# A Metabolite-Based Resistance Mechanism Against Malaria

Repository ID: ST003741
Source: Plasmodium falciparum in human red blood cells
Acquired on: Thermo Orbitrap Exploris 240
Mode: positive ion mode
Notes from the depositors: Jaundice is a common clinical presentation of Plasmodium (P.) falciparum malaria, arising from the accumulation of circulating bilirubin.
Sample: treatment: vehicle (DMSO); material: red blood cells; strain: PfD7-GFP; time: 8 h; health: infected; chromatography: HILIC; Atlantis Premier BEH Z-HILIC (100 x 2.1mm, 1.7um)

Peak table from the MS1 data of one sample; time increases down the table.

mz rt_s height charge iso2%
797.4750 780 8.6e4 - -
889.8797 780 8.6e4 - -
889.9403 780 8.2e4 - -
852.6397 780 7.9e4 - -
175.1097 780 7.3e4 - -
846.7208 780 6.9e4 - -
757.2004 781 2.0e5 - -
843.7217 781 1.9e5 - -
70.0649 781 1.8e5 - -
757.3512 781 1.3e5 - -
799.1577 781 1.2e5 - -
840.6088 781 9.3e4 - -
298.0964 781 8.3e4 - -
647.2302 782 1.6e5 - -
846.8878 782 7.6e4 - -
116.0704 783 5.3e5 - -
197.1006 783 4.4e5 - -
295.0774 783 3.7e5 - -
891.0001 783 2.8e5 - -
893.3517 783 1.3e5 - -
799.2115 783 1.2e5 - -
852.1386 783 1.1e5 3 -
802.3154 783 1.0e5 - -
892.0571 783 1.0e5 - -
798.2113 783 1.0e5 - -
892.1151 783 9.3e4 - -
210.1122 783 6.9e4 - -
194.1173 784 4.3e5 - -
890.5288 784 3.4e5 - -
157.1082 784 2.6e5 - -
896.5862 784 2.1e5 - -
797.3168 784 2.0e5 - -
114.0548 784 1.4e5 - -
567.1655 784 1.4e5 - -
840.3857 784 1.2e5 - -
896.2311 784 1.1e5 - -
893.2937 784 1.1e5 - -
843.8339 784 9.7e4 - -
182.1359 784 9.1e4 - -
840.3328 784 8.6e4 - -
292.1976 784 8.4e4 - -
371.2120 784 8.1e4 - -
158.0922 785 5.3e5 - -
130.0973 785 4.1e5 - -
70.0650 785 3.3e5 - -
180.1353 785 3.1e5 - -
447.2069 785 2.5e5 - -
896.5281 785 2.1e5 - -
797.4214 785 1.8e5 - -
129.1133 785 1.5e5 - -
112.0868 785 1.5e5 - -
893.2358 785 1.2e5 - -
896.4682 785 1.2e5 - -
857.1674 785 9.9e4 - -
355.2504 785 9.7e4 - -
721.1904 785 8.9e4 - -
246.1809 785 7.8e4 - -
779.8824 785 7.3e4 - -
98.0598 785 6.8e4 - -
393.3386 785 6.8e4 - -
757.2509 786 3.5e5 - -
840.4430 786 2.4e5 - -
799.2642 786 2.0e5 - -
841.6676 786 1.8e5 1 -
891.1190 786 1.6e5 - -
846.7769 786 1.5e5 - -
857.7704 786 1.4e5 - -
213.0745 786 1.3e5 - -
796.2090 786 1.2e5 - -
759.4011 786 1.2e5 - -
375.2233 786 1.2e5 - -
857.5685 786 1.0e5 - -
144.9820 786 1.0e5 - -
838.9975 786 9.0e4 - -
851.9701 786 8.9e4 3 -
847.0551 786 8.8e4 - -
889.7640 786 8.5e4 - -
469.1886 786 8.4e4 - -
416.2135 786 7.0e4 - -
797.0532 787 4.9e5 - -
841.1113 787 3.6e5 - -
757.3529 787 2.5e5 - -
757.4012 787 1.8e5 - -
757.5016 787 1.3e5 - -
779.7910 787 1.2e5 - -
896.7644 787 1.1e5 - -
188.1153 787 9.9e4 - -
841.0001 787 9.4e4 - -
857.3683 787 8.3e4 2 -
510.1588 787 8.2e4 - -
227.1136 787 7.6e4 - -
799.5797 787 7.3e4 - -
311.0514 787 7.2e4 - -
890.4693 788 2.5e5 - -
127.0976 788 1.3e5 - -
842.4433 788 9.3e4 - -
779.6998 788 6.8e4 - -
190.9570 788 9.4e4 - -
184.0730 789 4.7e5 - -
188.9573 789 1.2e5 - -
508.0022 789 7.5e4 - -
430.8612 792 1.6e5 - -
840.3331 792 8.6e4 - -
373.9109 792 8.3e4 - -
249.0714 793 1.7e5 - -
90.0911 793 1.1e5 - -
248.0874 793 8.9e4 - -
218.9839 794 1.0e5 - -
332.8843 794 8.5e4 - -
308.0637 795 1.9e5 - -
430.2290 795 1.6e5 - -
215.6181 795 1.4e5 2 -
358.0293 796 1.7e5 - -
275.9342 796 7.8e4 - -
375.3212 797 1.7e5 - -
843.8893 800 9.5e4 - -
797.8419 801 8.7e4 - -
89.0974 801 7.2e4 - -
485.1985 802 4.8e5 1 -
779.6088 802 1.5e5 - -
857.4683 802 1.3e5 - -
779.5177 802 1.1e5 - -
857.5689 802 9.2e4 - -
779.3352 802 7.4e4 - -
779.7002 803 9.8e4 - -
161.1282 803 8.3e4 - -
857.1682 803 8.1e4 2 -
293.2180 803 7.3e4 - -
587.1485 803 7.2e4 - -
156.0765 804 1.7e5 - -
482.1529 804 1.5e5 1 -
129.1021 804 1.4e5 - -
857.3683 804 1.3e5 - -
148.1097 804 1.3e5 - -
136.1062 804 1.3e5 - -
857.2686 804 1.0e5 - -
842.5542 804 9.5e4 - -
893.4119 804 9.1e4 - -
893.4720 804 8.7e4 - -
779.4262 804 8.7e4 - -
890.3522 804 8.0e4 - -
756.6011 804 7.3e4 - -
838.0499 804 7.3e4 - -
489.1717 804 7.2e4 - -
511.1537 804 6.7e4 - -
169.0946 805 2.2e5 - -
843.6114 805 1.2e5 - -
502.2504 805 1.0e5 - -
756.5504 805 9.2e4 - -
896.4090 805 8.0e4 - -
799.6334 805 7.8e4 - -
290.1456 805 6.9e4 - -
889.8797 806 7.1e4 - -
86.0962 807 2.9e5 - -
262.1394 807 1.6e5 - -
103.1228 808 2.9e5 - -
798.3166 808 8.1e4 - -
842.3337 808 8.0e4 - -
375.3212 810 1.7e5 1 -
842.4987 810 9.6e4 - -
796.3159 810 9.3e4 - -
896.2923 810 7.7e4 - -
846.7766 811 1.4e5 - -
892.0584 811 7.9e4 - -
118.0861 812 5.1e5 - -
205.1180 812 2.4e5 - -
759.5511 812 8.1e4 - -
349.2076 814 1.5e5 - -
757.5510 814 1.4e5 - -
721.3348 814 1.2e5 - -
364.0648 814 1.2e5 - -
896.7040 814 9.2e4 - -
846.9432 814 8.8e4 - -
843.3879 814 8.6e4 1 -
841.8330 814 7.4e4 - -
797.8948 815 9.9e4 - -
511.0957 815 7.4e4 - -
757.0009 815 6.9e4 - -
337.1713 816 4.8e5 1 -
896.8219 816 1.2e5 - -
891.9980 816 9.1e4 - -
757.2513 818 3.3e5 - -
846.7219 818 1.2e5 - -
757.6020 818 9.1e4 - -
846.6648 818 8.2e4 3 -
797.6856 818 7.3e4 - -
846.8874 819 9.4e4 - -
847.0550 819 8.8e4 - -
219.0050 819 8.6e4 - -
887.3487 819 7.8e4 - -
721.0962 819 7.2e4 - -
759.2522 819 7.2e4 - -
798.2629 819 7.2e4 - -
796.4737 820 1.2e5 - -
191.1024 820 1.2e5 - -
374.3009 820 1.1e5 - -
721.3829 820 8.5e4 - -
893.0585 820 7.3e4 - -
857.7704 820 7.1e4 - -
721.1911 821 2.2e5 - -
893.3529 821 1.7e5 - -
757.0502 821 1.6e5 - -
273.0367 821 1.1e5 - -
840.7201 821 9.4e4 - -
888.1750 821 8.6e4 - -
799.9982 821 8.4e4 - -
237.0155 821 8.0e4 - -
892.9990 821 7.9e4 - -
799.7380 821 7.8e4 - -
798.1571 821 7.6e4 - -
243.0261 821 7.0e4 - -
896.5268 822 1.8e5 - -
892.1148 822 1.2e5 - -
723.2397 822 1.0e5 - -
415.2295 822 9.7e4 - -
796.2627 822 9.3e4 - -
842.6661 822 8.5e4 - -
174.1598 822 7.7e4 - -
723.4311 822 7.6e4 - -
759.2029 822 7.0e4 - -
886.4683 822 6.7e4 - -
840.4435 823 3.0e5 - -
842.2781 823 1.1e5 - -
892.2353 823 9.8e4 - -
840.9431 823 8.0e4 - -
844.3861 823 7.6e4 - -
888.8833 823 6.8e4 - -
129.1385 824 2.4e5 - -
759.3014 824 1.2e5 - -
891.4696 824 8.9e4 - -
891.8224 824 8.8e4 - -
837.9430 824 8.2e4 - -
112.1119 824 7.8e4 - -
847.1112 824 7.5e4 1 -
799.8958 824 7.2e4 - -
756.4484 824 7.2e4 - -
796.0528 824 6.9e4 - -
799.8405 824 6.8e4 - -
893.2941 825 3.0e5 - -
265.1868 825 2.1e5 - -
759.6020 825 1.6e5 - -
483.1221 825 1.5e5 - -
840.2213 825 1.3e5 - -
147.1620 825 1.2e5 - -
795.4733 825 1.2e5 - -
841.8893 825 1.2e5 - -
839.0545 825 1.1e5 - -
891.5275 825 1.1e5 - -
385.1454 825 1.0e5 - -
275.0377 825 9.9e4 - -
401.1105 825 9.8e4 - -
468.1372 825 8.3e4 - -
795.3148 825 7.4e4 - -
203.2227 826 2.9e5 - -
841.7799 826 2.8e5 - -
843.5550 826 2.7e5 - -
757.5015 826 2.2e5 - -
134.0940 826 1.9e5 - -
757.6515 826 1.6e5 - -
841.9437 826 1.5e5 - -
316.1628 826 1.0e5 - -
889.5873 826 1.0e5 - -
218.1860 826 9.2e4 - -
373.0143 826 8.8e4 - -
177.0608 826 8.3e4 - -
892.8804 826 8.2e4 - -
759.5511 826 1.1e5 - -
842.8336 826 8.9e4 - -
146.1621 826 6.9e4 - -
797.4228 827 2.5e5 - -
891.7057 827 1.7e5 - -
893.4705 827 1.5e5 - -
796.3681 827 1.2e5 - -
794.7876 827 1.1e5 - -
798.4729 827 1.1e5 - -
794.9994 827 9.7e4 - -
892.3515 827 9.3e4 - -
155.0789 827 9.2e4 - -
839.2258 827 8.9e4 - -
779.6092 827 6.8e4 - -
893.2351 828 1.4e5 - -
723.2874 828 9.2e4 - -
842.9993 828 8.3e4 - -
794.2101 828 7.5e4 - -
896.2912 828 7.2e4 - -
888.2332 830 9.7e4 - -
797.5802 830 9.1e4 - -
839.6651 830 7.2e4 - -
792.9963 830 6.8e4 - -
799.5278 831 1.7e5 - -
802.3677 831 1.0e5 - -
805.5822 831 7.2e4 - -
218.9839 833 7.9e4 - -
794.0505 833 7.4e4 - -
347.1668 834 1.4e5 - -
374.3009 834 1.1e5 - -
759.3016 834 1.1e5 - -
843.3336 834 1.0e5 - -
846.7763 834 1.0e5 - -
844.6629 834 8.4e4 - -
839.2775 834 7.0e4 3 -
759.4521 835 2.0e5 - -
893.4131 835 1.3e5 - -
838.6652 835 9.1e4 - -
798.9469 835 7.0e4 - -
721.3832 836 1.0e5 - -
842.6109 837 1.4e5 - -
779.4266 837 1.0e5 - -
846.6643 837 9.5e4 - -
797.9994 837 8.8e4 - -
890.0575 837 8.1e4 - -
756.3492 837 7.3e4 - -
335.1921 838 3.1e5 - -
206.0550 838 1.6e5 - -
842.1660 838 9.1e4 - -
896.7623 838 7.5e4 - -
896.3496 838 7.2e4 - -
894.1132 839 1.1e5 - -
844.8318 839 1.0e5 - -
800.1554 839 7.9e4 - -
542.2198 839 7.7e4 - -
840.1098 839 7.5e4 - -
319.1607 840 2.7e5 - -
324.0587 840 2.1e5 - -
841.8337 840 1.2e5 2 -
469.0489 840 1.0e5 - -
843.2764 840 9.6e4 - -
847.1630 840 7.2e4 - -
839.2239 840 6.7e4 - -
842.8881 841 1.1e5 - -
721.4302 841 1.1e5 - -
800.3666 841 1.0e5 - -
309.1652 841 9.9e4 - -
346.0406 841 8.8e4 - -
805.7400 841 7.3e4 - -
758.7012 841 7.0e4 - -
892.1745 842 1.5e5 - -
891.4703 842 1.2e5 - -
838.1622 842 1.0e5 - -
796.1575 842 1.0e5 - -
756.5005 842 1.0e5 - -
798.0530 842 9.7e4 - -
798.3692 842 7.8e4 - -
846.5546 842 7.6e4 2 -
892.2348 842 7.2e4 - -
794.5782 843 1.1e5 - -
844.0007 843 7.6e4 - -
757.0010 844 1.7e5 - -
896.5859 844 1.1e5 - -
794.5241 844 9.2e4 - -
850.2810 844 9.1e4 - -
794.1037 844 7.3e4 - -
890.4115 845 3.0e5 - -
887.4670 845 1.2e5 - -
894.3481 845 8.8e4 - -
800.3137 845 8.3e4 - -
794.0509 845 7.8e4 - -
839.6120 845 7.0e4 - -
894.5272 845 7.0e4 - -
375.3212 846 1.3e5 - -
840.1661 846 1.0e5 - -
894.4074 846 8.5e4 - -
839.1655 846 7.8e4 - -
888.9384 846 7.0e4 - -
794.7360 847 1.6e5 - -
846.8874 847 1.6e5 - -
794.8931 847 9.4e4 - -
891.7048 847 8.9e4 - -
846.6093 847 8.2e4 - -
797.7897 847 7.5e4 - -
630.0701 848 1.3e5 - -
798.4216 848 1.1e5 - -
893.9959 848 9.4e4 - -
893.9374 848 8.8e4 - -
888.8217 848 7.9e4 - -
892.2932 848 7.3e4 - -
204.0863 848 7.2e4 - -
797.8426 848 7.0e4 - -
608.0881 849 5.0e5 1 -
194.1172 849 3.0e5 - -
843.7792 849 2.3e5 1 -
757.5517 849 2.2e5 - -
688.5014 849 1.2e5 - -
799.9987 849 1.1e5 - -
625.1147 849 9.1e4 - -
758.6509 849 8.9e4 - -
794.8417 849 8.6e4 - -
847.9997 849 7.6e4 - -
894.4682 849 7.0e4 - -
840.3319 850 2.3e5 - -
842.3326 850 1.7e5 - -
887.9998 850 1.3e5 - -
798.4744 850 1.2e5 - -
844.0551 850 1.1e5 - -
291.1296 850 1.1e5 - -
757.6522 850 1.0e5 - -
798.9996 850 9.8e4 - -
887.2915 850 9.7e4 - -
847.1095 850 8.7e4 - -
892.2345 850 8.1e4 - -
